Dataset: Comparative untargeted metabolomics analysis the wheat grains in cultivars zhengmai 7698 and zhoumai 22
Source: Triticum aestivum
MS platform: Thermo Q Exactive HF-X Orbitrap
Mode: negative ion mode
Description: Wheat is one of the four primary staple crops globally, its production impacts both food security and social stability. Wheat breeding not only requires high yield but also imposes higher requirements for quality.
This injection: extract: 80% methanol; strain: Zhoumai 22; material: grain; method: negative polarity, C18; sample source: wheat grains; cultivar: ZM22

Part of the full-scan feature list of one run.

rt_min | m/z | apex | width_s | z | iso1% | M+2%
1.89 | 158.045 | 3.2e6 | 7 | 1 | 7 | -
1.89 | 457.120 | 2.2e6 | 10 | 1 | 18 | -
1.89 | 212.065 | 1.4e6 | 6 | - | - | -
1.91 | 182.990 | 5.2e6 | 10 | - | - | -
1.91 | 128.958 | 2.6e6 | 32 | - | - | -
1.92 | 252.996 | 2.0e6 | 7 | - | - | -
1.92 | 218.067 | 1.4e6 | 10 | - | - | -
1.92 | 828.272 | 1.4e6 | 8 | 1 | 33 | -
1.92 | 231.014 | 1.4e6 | 7 | - | - | -
1.93 | 161.045 | 9.2e6 | 18 | - | - | -
1.93 | 265.093 | 1.3e6 | 45 | - | - | -
1.96 | 116.927 | 2.4e6 | 39 | - | - | -
1.96 | 167.020 | 2.0e6 | 8 | - | - | -
1.97 | 404.043 | 2.4e6 | 9 | 1 | 16 | -
1.97 | 426.024 | 1.7e6 | 9 | - | - | -
1.98 | 272.089 | 8.3e6 | 9 | 1 | 12 | -
1.98 | 344.032 | 3.0e6 | 9 | 1 | 10 | 9
1.99 | 520.086 | 1.7e6 | 8 | 1 | 20 | -
2.00 | 159.029 | 3.9e6 | 17 | - | - | -
2.02 | 191.027 | 2.7e6 | 3 | - | - | -
2.07 | 203.019 | 8.0e6 | 9 | 1 | 8 | 3
2.07 | 249.055 | 1.9e6 | 11 | - | - | -
2.07 | 225.001 | 1.4e6 | 8 | - | - | -
2.10 | 191.070 | 2.2e6 | 10 | - | - | -
2.11 | 191.005 | 2.5e6 | 6 | - | - | -
2.12 | 148.043 | 2.2e6 | 13 | - | - | -
2.12 | 357.086 | 1.8e6 | 8 | 1 | 14 | -
2.13 | 130.050 | 3.3e6 | 25 | - | - | -
2.13 | 141.018 | 1.9e6 | 8 | - | - | -
2.16 | 190.969 | 3.3e6 | 15 | - | - | -
2.18 | 204.087 | 5.9e6 | 18 | 1 | 9 | -
2.19 | 331.028 | 1.3e6 | 19 | - | - | -
2.20 | 234.984 | 2.0e6 | 14 | - | - | -
2.21 | 213.001 | 5.5e6 | 13 | - | - | -
2.21 | 435.958 | 2.0e6 | 9 | 1 | 42 | -
2.21 | 235.046 | 1.3e6 | 13 | - | - | -
2.21 | 426.963 | 1.3e6 | 7 | 1 | 21 | -
2.21 | 427.010 | 6.7e6 | 8 | 1 | 14 | 4
2.21 | 259.007 | 4.1e6 | 13 | - | - | -
2.21 | 274.972 | 1.9e6 | 14 | - | - | -
2.22 | 137.023 | 3.5e6 | 33 | - | - | -
2.22 | 310.969 | 3.0e6 | 18 | 1 | 12 | 29
2.22 | 448.993 | 2.1e6 | 9 | 1 | 15 | -
2.23 | 280.989 | 5.2e6 | 15 | - | - | -
2.23 | 289.937 | 3.0e6 | 16 | - | - | -
2.23 | 141.018 | 1.9e6 | 14 | - | - | -
2.23 | 232.988 | 1.5e6 | 19 | 1 | 11 | -
2.24 | 290.088 | 1.8e6 | 16 | 1 | 13 | -
2.24 | 190.997 | 2.0e6 | 6 | - | - | -
2.25 | 191.070 | 3.0e6 | 4 | - | - | -
2.26 | 217.035 | 1.5e6 | 21 | - | - | -
2.29 | 288.120 | 1.7e6 | 10 | 1 | 12 | -
2.31 | 160.061 | 3.0e6 | 31 | 1 | 8 | -
2.32 | 128.959 | 2.4e6 | 150 | - | - | -
2.33 | 133.050 | 3.6e6 | 37 | 1 | 6 | -
2.35 | 168.066 | 1.3e6 | 9 | - | - | -
2.36 | 130.050 | 4.4e6 | 23 | 1 | 6 | -
2.36 | 196.022 | 3.1e6 | 10 | 1 | 7 | -
2.37 | 151.025 | 3.7e6 | 10 | 1 | 6 | -
2.40 | 330.120 | 2.7e6 | 10 | 1 | 16 | -
2.41 | 172.061 | 1.9e6 | 14 | 1 | 8 | -
2.43 | 279.039 | 8.3e6 | 11 | 1 | 12 | 33
2.43 | 289.068 | 4.3e6 | 12 | 1 | 11 | -
2.43 | 311.050 | 1.4e6 | 11 | 1 | 13 | -
2.46 | 359.073 | 1.3e6 | 9 | 1 | 15 | -
2.48 | 141.018 | 1.5e6 | 3 | - | - | -
2.52 | 611.145 | 1.8e6 | 12 | 1 | 24 | 9
2.58 | 244.961 | 1.5e6 | 17 | - | - | -
2.59 | 182.990 | 7.3e6 | 17 | 1 | 6 | -
2.59 | 252.997 | 3.0e6 | 12 | 1 | 10 | -
2.59 | 172.962 | 1.5e6 | 17 | - | - | -
2.59 | 231.014 | 1.5e6 | 11 | - | - | -
2.61 | 255.012 | 1.7e6 | 14 | 1 | 10 | -
2.63 | 160.841 | 4.5e6 | 26 | - | - | -
2.63 | 162.838 | 4.4e6 | 17 | - | - | -
2.66 | 162.838 | 4.4e6 | 11 | - | - | -
2.66 | 164.835 | 1.5e6 | 27 | - | - | -
2.70 | 117.015 | 1.7e6 | 3 | - | - | -
2.71 | 133.013 | 2.8e6 | 30 | - | - | -
2.74 | 223.028 | 1.5e6 | 20 | - | - | -
2.77 | 170.045 | 2.0e6 | 27 | 1 | 8 | -
2.78 | 260.024 | 1.8e6 | 13 | 1 | 10 | -
2.79 | 200.971 | 1.5e6 | 19 | - | - | -
2.82 | 185.006 | 2.7e6 | 22 | 1 | 6 | -
2.82 | 206.988 | 2.3e6 | 18 | 1 | 6 | -
2.83 | 257.028 | 1.4e6 | 13 | - | - | -
2.88 | 180.066 | 6.3e6 | 16 | - | - | -
2.89 | 248.054 | 2.6e6 | 15 | 1 | 11 | -
2.96 | 132.867 | 3.5e6 | 47 | - | - | -
2.99 | 137.023 | 3.3e6 | 21 | - | - | -
3.03 | 134.046 | 5.4e6 | 23 | - | - | -
3.06 | 134.046 | 5.6e6 | 2 | - | - | -
3.09 | 134.046 | 5.8e6 | 3 | - | - | -
3.11 | 141.018 | 1.8e6 | 45 | - | - | -
3.12 | 137.023 | 3.3e6 | 51 | - | - | -
3.13 | 132.867 | 3.2e6 | 9 | - | - | -
3.15 | 134.046 | 6.2e6 | 3 | - | - | -
3.21 | 134.046 | 6.5e6 | 4 | - | - | -
3.25 | 134.046 | 7.2e6 | 2 | - | - | -
3.26 | 141.018 | 1.8e6 | 12 | - | - | -
